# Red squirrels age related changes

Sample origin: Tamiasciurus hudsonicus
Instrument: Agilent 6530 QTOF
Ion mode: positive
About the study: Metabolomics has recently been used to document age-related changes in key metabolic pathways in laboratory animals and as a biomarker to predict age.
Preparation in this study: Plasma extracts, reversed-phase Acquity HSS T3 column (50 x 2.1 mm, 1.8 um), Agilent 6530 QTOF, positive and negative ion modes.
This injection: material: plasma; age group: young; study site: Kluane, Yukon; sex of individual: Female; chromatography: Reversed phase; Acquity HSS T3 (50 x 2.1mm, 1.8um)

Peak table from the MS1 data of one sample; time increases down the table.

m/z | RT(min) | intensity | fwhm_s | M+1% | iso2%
579.423 | 21.82 | 1.4e4 | 3 | 41 | -
641.466 | 21.82 | 6.3e3 | 2 | - | -
639.452 | 21.82 | 3.7e3 | 4 | - | -
402.240 | 21.83 | 8.4e3 | 4 | - | -
263.236 | 21.83 | 8.2e3 | 5 | - | -
557.441 | 21.83 | 5.6e3 | 3 | 35 | -
303.231 | 21.83 | 5.3e3 | 4 | - | -
355.184 | 21.83 | 4.4e3 | 5 | - | -
305.241 | 21.83 | 3.8e3 | 3 | - | -
474.265 | 21.84 | 1.8e4 | 3 | - | -
239.133 | 21.84 | 1.6e4 | 3 | 14 | -
439.311 | 21.84 | 1.4e4 | 3 | 30 | -
327.152 | 21.84 | 1.3e4 | 4 | 25 | -
285.138 | 21.84 | 9.5e3 | 3 | - | -
296.132 | 21.84 | 9.5e3 | 4 | - | -
564.309 | 21.84 | 6.9e3 | 3 | - | -
475.276 | 21.84 | 6.9e3 | 2 | - | -
383.221 | 21.84 | 5.8e3 | 3 | - | -
410.325 | 21.84 | 5.6e3 | 5 | - | -
140.583 | 21.84 | 4.8e3 | 4 | - | -
245.151 | 21.84 | 4.4e3 | 3 | - | -
597.404 | 21.84 | 3.6e3 | 2 | - | -
318.149 | 21.84 | 3.5e3 | 4 | - | -
326.166 | 21.84 | 3.4e3 | 3 | - | -
296.207 | 21.84 | 3.4e3 | 4 | - | -
395.265 | 21.84 | 3.3e3 | 5 | - | -
271.157 | 21.84 | 3.3e3 | 4 | - | -
480.334 | 21.84 | 3.2e3 | 3 | - | -
307.226 | 21.84 | 1.0e4 | 6 | - | -
298.135 | 21.84 | 7.7e3 | 4 | - | -
506.326 | 21.84 | 6.2e3 | 4 | 48 | 17
452.285 | 21.84 | 4.4e3 | 3 | - | -
528.312 | 21.84 | 4.1e3 | 4 | - | -
300.129 | 21.84 | 3.7e3 | 4 | - | -
394.211 | 21.84 | 3.7e3 | 5 | - | -
598.267 | 21.85 | 6.2e3 | 4 | - | -
104.107 | 21.85 | 4.5e3 | 4 | - | -
592.250 | 21.85 | 3.4e3 | 2 | - | -
385.204 | 21.86 | 1.5e4 | 4 | 22 | -
363.223 | 21.86 | 1.1e4 | 3 | 25 | -
608.294 | 21.86 | 5.6e3 | 4 | - | -
602.278 | 21.86 | 5.2e3 | 4 | 48 | -
286.129 | 21.86 | 4.2e3 | 3 | - | -
548.291 | 21.86 | 3.9e3 | 3 | 53 | -
756.449 | 21.86 | 3.7e3 | 3 | 56 | -
795.956 | 21.87 | 8.3e3 | 3 | 96 | -
287.626 | 21.87 | 7.9e3 | 4 | 34 | -
546.286 | 21.87 | 7.3e3 | 2 | 68 | -
286.626 | 21.87 | 5.6e3 | 4 | 35 | -
556.282 | 21.87 | 4.9e3 | 4 | - | -
288.625 | 21.87 | 3.7e3 | 4 | - | -
482.326 | 21.88 | 1.8e4 | 4 | 31 | -
504.307 | 21.88 | 7.6e3 | 5 | - | -
427.764 | 21.89 | 1.2e4 | 4 | 51 | -
434.326 | 21.89 | 9.4e3 | 4 | - | -
299.259 | 21.89 | 8.1e3 | 3 | 22 | -
432.318 | 21.89 | 6.0e3 | 3 | - | -
993.590 | 21.89 | 3.8e3 | 3 | 61 | -
498.262 | 21.90 | 1.3e4 | 3 | - | -
467.742 | 21.90 | 7.2e3 | 3 | 30 | -
468.251 | 21.90 | 4.1e3 | 3 | 53 | -
940.502 | 21.90 | 3.2e3 | 3 | - | -
345.099 | 21.91 | 8.9e3 | 3 | 18 | -
417.167 | 21.92 | 1.4e4 | 4 | 19 | -
301.217 | 21.92 | 1.4e4 | 4 | 24 | -
697.433 | 21.92 | 1.2e4 | 3 | 39 | -
381.230 | 21.92 | 1.0e4 | 2 | - | -
211.028 | 21.92 | 8.8e3 | 3 | - | -
715.414 | 21.92 | 7.8e3 | 3 | 49 | 23
795.380 | 21.92 | 7.6e3 | 3 | - | -
193.017 | 21.92 | 7.1e3 | 3 | - | -
398.234 | 21.92 | 6.3e3 | 3 | - | -
239.201 | 21.92 | 5.9e3 | 4 | 19 | -
237.149 | 21.92 | 5.8e3 | 3 | - | -
209.086 | 21.92 | 5.1e3 | 4 | - | -
721.430 | 21.92 | 5.1e3 | 4 | 45 | 23
801.392 | 21.92 | 4.3e3 | 3 | 48 | -
733.390 | 21.92 | 3.8e3 | 4 | 46 | 62
298.272 | 21.93 | 1.5e4 | 3 | - | -
337.211 | 21.93 | 1.3e4 | 6 | 20 | -
561.488 | 21.93 | 1.3e4 | 3 | 42 | -
751.444 | 21.93 | 7.2e3 | 3 | 48 | -
699.441 | 21.93 | 4.6e3 | 4 | 60 | -
635.453 | 21.93 | 3.7e3 | 4 | - | -
641.470 | 21.93 | 3.5e3 | 3 | 47 | -
333.243 | 21.94 | 1.2e4 | 3 | 27 | -
429.300 | 21.94 | 8.9e3 | 3 | - | -
389.301 | 21.94 | 4.5e3 | 4 | - | -
295.223 | 21.94 | 3.9e3 | 7 | - | -
266.639 | 21.94 | 5.8e3 | 6 | - | -
343.226 | 21.94 | 5.7e3 | 5 | 26 | -
309.230 | 21.94 | 4.1e3 | 6 | 23 | -
433.303 | 21.94 | 4.0e3 | 4 | 46 | -
353.243 | 21.94 | 3.4e3 | 4 | - | -
315.232 | 21.94 | 3.3e3 | 3 | - | -
305.248 | 21.95 | 8.9e3 | 5 | - | -
442.389 | 21.95 | 8.5e3 | 4 | - | -
351.252 | 21.95 | 4.9e3 | 5 | 24 | -
368.276 | 21.95 | 4.1e3 | 4 | - | -
443.387 | 21.95 | 3.5e3 | 6 | - | -
453.300 | 21.96 | 1.4e4 | 3 | 33 | -
455.291 | 21.96 | 8.5e3 | 5 | - | -
141.959 | 21.97 | 1.0e4 | 15 | - | -
454.383 | 21.97 | 8.3e3 | 3 | - | -
435.308 | 21.97 | 6.1e3 | 5 | - | -
307.229 | 21.97 | 4.9e3 | 11 | - | -
489.320 | 21.97 | 4.5e3 | 6 | 33 | 90
503.333 | 21.97 | 3.6e3 | 4 | - | -
443.314 | 21.98 | 6.3e3 | 2 | 33 | -
475.305 | 21.98 | 4.4e3 | 5 | - | -
126.983 | 21.98 | 3.2e3 | 15 | - | -
976.621 | 21.99 | 5.5e3 | 3 | 54 | 55
428.772 | 21.99 | 4.7e3 | 4 | - | -
600.281 | 21.99 | 4.2e3 | 3 | - | -
487.321 | 21.99 | 3.3e3 | 8 | - | -
798.974 | 22.00 | 1.2e4 | 3 | 79 | -
289.632 | 22.00 | 6.6e3 | 4 | 23 | -
604.293 | 22.00 | 4.7e3 | 3 | - | -
558.296 | 22.00 | 4.6e3 | 4 | 47 | -
270.279 | 22.00 | 4.3e3 | 3 | - | -
287.133 | 22.00 | 3.2e3 | 5 | - | -
605.291 | 22.00 | 3.2e3 | 4 | - | -
288.634 | 22.01 | 1.5e4 | 4 | 28 | -
801.984 | 22.01 | 1.1e4 | 3 | 90 | -
548.301 | 22.01 | 9.2e3 | 2 | 53 | -
287.633 | 22.01 | 7.0e3 | 5 | 30 | -
549.301 | 22.01 | 6.0e3 | 2 | 40 | -
810.975 | 22.02 | 5.4e3 | 3 | 100 | -
814.485 | 22.02 | 4.7e3 | 2 | 54 | -
559.298 | 22.02 | 3.2e3 | 3 | 57 | -
551.314 | 22.03 | 1.3e4 | 3 | 59 | -
560.302 | 22.03 | 4.5e3 | 3 | - | -
375.252 | 22.03 | 4.2e3 | 7 | - | -
341.262 | 22.04 | 8.5e3 | 7 | - | -
563.313 | 22.04 | 6.0e3 | 3 | 58 | -
997.625 | 22.04 | 5.1e3 | 4 | 62 | -
532.314 | 22.04 | 3.8e3 | 2 | - | -
500.276 | 22.04 | 1.5e4 | 3 | - | -
382.272 | 22.04 | 1.0e4 | 5 | - | -
260.640 | 22.04 | 9.7e3 | 4 | 32 | -
361.237 | 22.04 | 6.2e3 | 4 | 29 | -
300.635 | 22.04 | 6.0e3 | 4 | 46 | -
258.624 | 22.04 | 5.0e3 | 4 | - | -
501.290 | 22.04 | 5.0e3 | 3 | - | -
301.633 | 22.04 | 3.9e3 | 4 | - | -
590.323 | 22.05 | 9.5e3 | 4 | 38 | -
541.304 | 22.05 | 3.2e3 | 3 | - | -
418.388 | 22.05 | 3.1e3 | 2 | - | -
385.293 | 22.06 | 1.7e4 | 5 | - | -
524.278 | 22.06 | 1.5e4 | 3 | 29 | -
270.624 | 22.06 | 5.8e3 | 3 | - | -
454.331 | 22.06 | 4.4e3 | 4 | - | -
363.296 | 22.06 | 3.1e3 | 3 | - | -
184.985 | 22.07 | 1.5e4 | 14 | 8 | 40
526.295 | 22.07 | 1.2e4 | 2 | - | -
527.306 | 22.07 | 4.0e3 | 2 | 34 | -
257.212 | 22.08 | 1.9e4 | 3 | 15 | -
99.969 | 22.08 | 7.0e3 | 14 | - | -
508.339 | 22.08 | 5.2e3 | 4 | - | -
409.304 | 22.08 | 4.5e3 | 2 | - | -
331.234 | 22.08 | 3.7e3 | 4 | - | -
143.959 | 22.09 | 1.8e4 | 14 | - | -
145.955 | 22.09 | 7.7e3 | 6 | - | -
493.320 | 22.09 | 6.1e3 | 4 | - | -
140.994 | 22.09 | 5.4e3 | 14 | - | -
116.986 | 22.09 | 3.6e3 | 5 | - | -
455.301 | 22.09 | 3.4e3 | 2 | - | -
311.259 | 22.09 | 1.4e4 | 3 | 23 | -
253.182 | 22.09 | 1.1e4 | 3 | - | -
275.163 | 22.09 | 9.2e3 | 2 | - | -
424.363 | 22.09 | 9.2e3 | 5 | - | -
459.310 | 22.09 | 8.2e3 | 3 | - | -
417.369 | 22.09 | 7.7e3 | 3 | - | -
407.335 | 22.09 | 5.4e3 | 6 | 27 | -
437.315 | 22.09 | 4.2e3 | 4 | - | -
298.247 | 22.09 | 3.4e3 | 4 | - | -
398.363 | 22.09 | 3.1e3 | 3 | - | -
299.258 | 22.10 | 1.5e4 | 3 | 21 | -
512.415 | 22.11 | 1.4e4 | 4 | - | -
428.773 | 22.11 | 3.2e3 | 3 | - | -
548.298 | 22.12 | 1.7e4 | 3 | 52 | -
288.633 | 22.12 | 1.5e4 | 2 | 34 | -
549.297 | 22.12 | 1.1e4 | 2 | 45 | -
801.981 | 22.12 | 8.5e3 | 2 | 103 | -
289.631 | 22.12 | 6.7e3 | 3 | 35 | -
287.632 | 22.12 | 6.6e3 | 3 | 31 | -
546.796 | 22.12 | 4.7e3 | 3 | - | -
559.299 | 22.12 | 4.6e3 | 5 | 34 | -
806.960 | 22.12 | 4.3e3 | 2 | - | -
287.132 | 22.12 | 3.7e3 | 2 | - | -
604.287 | 22.12 | 3.7e3 | 4 | - | -
547.797 | 22.12 | 3.4e3 | 3 | - | -
551.312 | 22.13 | 1.4e4 | 5 | 65 | -
810.974 | 22.13 | 1.0e4 | 4 | 90 | -
807.962 | 22.13 | 8.2e3 | 2 | 81 | -
560.298 | 22.13 | 5.7e3 | 6 | - | -
819.960 | 22.13 | 4.4e3 | 4 | 83 | -
813.981 | 22.13 | 3.2e3 | 5 | 95 | -
822.977 | 22.15 | 3.9e3 | 4 | 83 | -
283.263 | 22.16 | 1.4e4 | 7 | 24 | -
563.311 | 22.16 | 4.5e3 | 3 | 67 | -
556.439 | 22.16 | 4.1e3 | 6 | - | -
560.801 | 22.16 | 3.4e3 | 4 | - | -
561.395 | 22.17 | 1.2e4 | 6 | 38 | -
590.322 | 22.17 | 6.3e3 | 7 | 44 | -
955.582 | 22.17 | 5.5e3 | 4 | 59 | 19
300.633 | 22.17 | 3.7e3 | 9 | - | -
979.581 | 22.18 | 7.1e3 | 3 | 59 | -
605.423 | 22.18 | 6.0e3 | 4 | 34 | -
530.792 | 22.18 | 4.1e3 | 4 | - | -
456.404 | 22.18 | 4.0e3 | 7 | 35 | -
524.281 | 22.19 | 1.9e4 | 4 | 28 | -
527.308 | 22.19 | 1.7e4 | 5 | 43 | -
995.615 | 22.19 | 8.1e3 | 3 | 43 | -
269.247 | 22.19 | 6.4e3 | 4 | 21 | -
377.238 | 22.19 | 4.1e3 | 3 | 29 | -
778.469 | 22.19 | 4.0e3 | 3 | 32 | -
258.624 | 22.19 | 3.9e3 | 5 | - | -
515.311 | 22.19 | 8.9e3 | 3 | - | -
536.300 | 22.19 | 6.2e3 | 4 | 48 | -
786.972 | 22.19 | 5.2e3 | 4 | 90 | -
774.974 | 22.19 | 4.7e3 | 3 | 82 | -
399.221 | 22.19 | 4.2e3 | 3 | - | -
534.342 | 22.19 | 4.0e3 | 5 | - | -
276.633 | 22.19 | 3.7e3 | 4 | - | -
506.297 | 22.19 | 3.4e3 | 3 | - | -
970.636 | 22.20 | 3.7e3 | 3 | 82 | -
454.294 | 22.21 | 1.1e4 | 4 | - | -
463.305 | 22.21 | 8.6e3 | 4 | 34 | -
324.258 | 22.21 | 4.3e3 | 8 | - | -
476.288 | 22.21 | 3.5e3 | 2 | - | -
530.322 | 22.22 | 1.2e4 | 4 | - | -
280.150 | 22.22 | 9.0e3 | 7 | - | -
373.237 | 22.22 | 4.7e3 | 4 | - | -
289.633 | 22.22 | 3.5e3 | 4 | 36 | -
507.330 | 22.23 | 1.4e4 | 4 | - | -
249.149 | 22.23 | 5.3e3 | 3 | - | -
410.259 | 22.23 | 4.3e3 | 3 | - | -
297.242 | 22.23 | 3.5e3 | 5 | - | -
353.177 | 22.24 | 7.5e3 | 4 | 26 | -
303.199 | 22.24 | 4.7e3 | 2 | - | -
480.339 | 22.24 | 4.6e3 | 4 | - | -
294.175 | 22.24 | 4.5e3 | 2 | - | -
437.305 | 22.24 | 7.7e3 | 3 | 41 | -
552.356 | 22.24 | 5.4e3 | 4 | - | -
347.259 | 22.25 | 1.2e4 | 4 | - | -
99.969 | 22.25 | 7.1e3 | 6 | - | -
309.239 | 22.25 | 6.8e3 | 7 | - | -
475.306 | 22.25 | 5.7e3 | 4 | - | -
292.655 | 22.25 | 5.5e3 | 4 | - | -
403.226 | 22.25 | 3.6e3 | 3 | - | -
336.253 | 22.25 | 3.5e3 | 3 | - | -
116.985 | 22.25 | 3.1e3 | 6 | - | -
365.269 | 22.26 | 2.0e4 | 3 | 23 | 9
184.985 | 22.26 | 1.6e4 | 6 | 9 | 39
595.382 | 22.26 | 1.3e4 | 4 | 37 | -
347.257 | 22.26 | 1.3e4 | 4 | - | -
145.954 | 22.26 | 8.6e3 | 6 | - | -
141.959 | 22.26 | 7.7e3 | 5 | - | -
331.229 | 22.26 | 7.0e3 | 3 | - | -
140.995 | 22.26 | 6.8e3 | 6 | - | -
485.326 | 22.26 | 5.7e3 | 2 | - | -
590.424 | 22.26 | 5.6e3 | 4 | - | -
382.293 | 22.26 | 5.6e3 | 3 | - | -
503.327 | 22.26 | 4.9e3 | 3 | - | -
305.245 | 22.26 | 4.9e3 | 4 | 18 | -
504.317 | 22.26 | 4.2e3 | 3 | - | -
401.267 | 22.26 | 3.6e3 | 3 | - | -
477.313 | 22.26 | 3.1e3 | 3 | - | -
639.408 | 22.27 | 1.3e4 | 3 | 36 | 10
363.253 | 22.27 | 8.6e3 | 3 | - | -
329.176 | 22.27 | 7.2e3 | 3 | - | -
634.455 | 22.27 | 4.6e3 | 4 | 66 | -
678.477 | 22.27 | 4.4e3 | 3 | - | -
439.319 | 22.27 | 4.3e3 | 2 | - | -
263.236 | 22.27 | 4.3e3 | 3 | - | -
396.208 | 22.27 | 3.6e3 | 3 | - | -
683.434 | 22.28 | 1.2e4 | 3 | 42 | -
727.461 | 22.28 | 8.7e3 | 4 | 41 | -
411.292 | 22.28 | 7.3e3 | 2 | - | -
592.339 | 22.28 | 6.3e3 | 3 | - | -
449.779 | 22.28 | 3.1e3 | 3 | - | -
570.356 | 22.29 | 1.8e4 | 2 | 33 | -
525.301 | 22.29 | 1.5e4 | 4 | 43 | -
276.634 | 22.29 | 1.2e4 | 7 | - | -
765.988 | 22.29 | 1.1e4 | 2 | 100 | -
297.147 | 22.29 | 9.1e3 | 3 | - | -
771.480 | 22.29 | 8.8e3 | 5 | - | -
766.988 | 22.29 | 5.2e3 | 2 | - | -
277.633 | 22.29 | 5.1e3 | 7 | 42 | -
298.145 | 22.29 | 4.0e3 | 7 | - | -
771.965 | 22.29 | 1.3e4 | 4 | 92 | -
478.328 | 22.29 | 6.4e3 | 4 | - | -
770.967 | 22.29 | 5.3e3 | 4 | - | -
523.800 | 22.29 | 3.6e3 | 5 | - | -
815.512 | 22.29 | 3.6e3 | 6 | 53 | -
773.966 | 22.29 | 3.5e3 | 5 | 76 | -
949.625 | 22.33 | 1.8e4 | 3 | 49 | 17
775.984 | 22.33 | 5.8e3 | 3 | 100 | -
971.608 | 22.34 | 5.1e3 | 3 | 65 | 37
534.311 | 22.34 | 4.0e3 | 3 | - | -
507.320 | 22.34 | 3.7e3 | 4 | - | -
476.278 | 22.34 | 6.9e3 | 3 | - | -
975.644 | 22.34 | 6.8e3 | 3 | 56 | 25
787.986 | 22.34 | 6.6e3 | 3 | 93 | -
528.823 | 22.34 | 4.5e3 | 7 | 74 | -
537.310 | 22.34 | 4.5e3 | 3 | 53 | -
778.991 | 22.34 | 3.4e3 | 3 | 74 | -
997.629 | 22.34 | 3.3e3 | 3 | - | -
480.310 | 22.35 | 1.9e4 | 3 | - | -
540.322 | 22.35 | 1.7e4 | 3 | 61 | -
468.346 | 22.35 | 3.7e3 | 3 | 33 | -
277.135 | 22.35 | 3.5e3 | 7 | - | -
790.992 | 22.35 | 3.4e3 | 3 | 72 | -
301.641 | 22.36 | 6.3e3 | 4 | 46 | -
307.198 | 22.36 | 4.4e3 | 4 | - | -
549.810 | 22.36 | 3.7e3 | 3 | - | -
484.435 | 22.37 | 4.3e3 | 4 | 43 | -
329.180 | 22.37 | 3.8e3 | 4 | - | -
535.347 | 22.37 | 3.2e3 | 5 | - | -
341.266 | 22.38 | 8.7e3 | 3 | 19 | -
534.351 | 22.38 | 8.1e3 | 3 | - | -
505.317 | 22.38 | 7.6e3 | 3 | - | -
349.273 | 22.38 | 5.1e3 | 4 | - | -
399.309 | 22.38 | 3.9e3 | 5 | - | -
556.336 | 22.38 | 3.3e3 | 4 | 54 | -
433.301 | 22.38 | 3.3e3 | 3 | - | -
586.312 | 22.38 | 3.2e3 | 4 | 57 | -
84.960 | 22.39 | 1.8e4 | 4 | - | -
184.985 | 22.39 | 1.7e4 | 5 | - | -
385.293 | 22.39 | 1.3e4 | 3 | 22 | -
145.954 | 22.39 | 9.5e3 | 5 | - | -
99.969 | 22.39 | 7.7e3 | 5 | - | -
186.981 | 22.39 | 6.9e3 | 5 | - | -
552.321 | 22.39 | 6.8e3 | 3 | 66 | -
140.995 | 22.39 | 6.1e3 | 5 | - | -
335.256 | 22.39 | 6.0e3 | 4 | 30 | -
141.959 | 22.39 | 6.0e3 | 6 | - | -
443.331 | 22.39 | 3.9e3 | 5 | - | -
411.321 | 22.39 | 3.8e3 | 3 | - | -
399.304 | 22.39 | 3.7e3 | 4 | 28 | -
506.361 | 22.39 | 1.8e4 | 3 | - | -
371.295 | 22.39 | 1.5e4 | 3 | - | -
311.254 | 22.39 | 3.2e3 | 6 | - | -
565.331 | 22.40 | 6.9e3 | 4 | 61 | -
553.327 | 22.40 | 5.2e3 | 6 | 57 | -
343.192 | 22.41 | 1.1e4 | 3 | - | -
473.346 | 22.41 | 8.5e3 | 3 | 33 | -
290.143 | 22.41 | 6.0e3 | 6 | - | -
542.831 | 22.41 | 4.5e3 | 5 | - | -
805.007 | 22.42 | 1.0e4 | 5 | 83 | -
549.815 | 22.42 | 4.1e3 | 5 | - | -
810.988 | 22.43 | 1.2e4 | 4 | 84 | -
517.372 | 22.43 | 6.9e3 | 4 | - | -
809.987 | 22.43 | 5.2e3 | 4 | 78 | -
548.814 | 22.43 | 4.2e3 | 6 | - | -
354.410 | 22.44 | 9.4e3 | 3 | 32 | -
561.393 | 22.44 | 6.8e3 | 5 | 36 | -
547.348 | 22.44 | 6.7e3 | 4 | - | -
806.008 | 22.44 | 4.7e3 | 5 | - | -
520.806 | 22.45 | 6.4e3 | 3 | - | -
605.422 | 22.45 | 6.3e3 | 5 | - | -
649.448 | 22.45 | 5.6e3 | 5 | - | -
780.975 | 22.45 | 5.2e3 | 4 | 42 | -
959.613 | 22.45 | 3.6e3 | 3 | 54 | -
290.640 | 22.46 | 8.6e3 | 6 | 19 | -
288.641 | 22.46 | 6.9e3 | 6 | 32 | -
606.310 | 22.46 | 4.6e3 | 6 | - | -
535.335 | 22.46 | 4.6e3 | 3 | - | -
693.476 | 22.46 | 4.0e3 | 3 | - | -
737.502 | 22.46 | 3.5e3 | 3 | - | -
269.227 | 22.46 | 3.3e3 | 4 | - | -
543.327 | 22.46 | 3.2e3 | 13 | - | -
288.142 | 22.46 | 3.2e3 | 5 | - | -
259.632 | 22.47 | 7.2e3 | 3 | 22 | -
970.670 | 22.47 | 6.4e3 | 3 | 67 | 30
409.240 | 22.47 | 5.6e3 | 3 | 31 | -
536.363 | 22.47 | 4.8e3 | 2 | - | -
617.279 | 22.47 | 4.0e3 | 7 | - | -
443.334 | 22.48 | 6.9e3 | 8 | 30 | 17
449.323 | 22.48 | 4.6e3 | 5 | - | -
84.960 | 22.49 | 1.8e4 | 13 | - | -
487.356 | 22.49 | 7.0e3 | 8 | 38 | -
399.308 | 22.49 | 4.2e3 | 8 | 29 | -
602.298 | 22.49 | 3.7e3 | 5 | - | -
518.323 | 22.49 | 1.7e4 | 8 | - | -
575.409 | 22.49 | 6.4e3 | 5 | - | -
619.435 | 22.49 | 4.9e3 | 8 | - | -
566.332 | 22.49 | 4.0e3 | 4 | - | -
461.321 | 22.49 | 3.4e3 | 2 | - | -
491.332 | 22.49 | 3.3e3 | 3 | - | -
308.191 | 22.50 | 9.9e3 | 3 | - | -
305.662 | 22.50 | 7.3e3 | 3 | 27 | -
267.164 | 22.50 | 7.1e3 | 3 | - | -
326.164 | 22.50 | 6.6e3 | 3 | - | -
333.241 | 22.50 | 6.4e3 | 6 | - | -
663.458 | 22.50 | 5.0e3 | 9 | 38 | -
535.331 | 22.51 | 1.2e4 | 2 | 42 | -
438.300 | 22.51 | 9.6e3 | 3 | - | -
585.376 | 22.51 | 7.2e3 | 4 | - | -
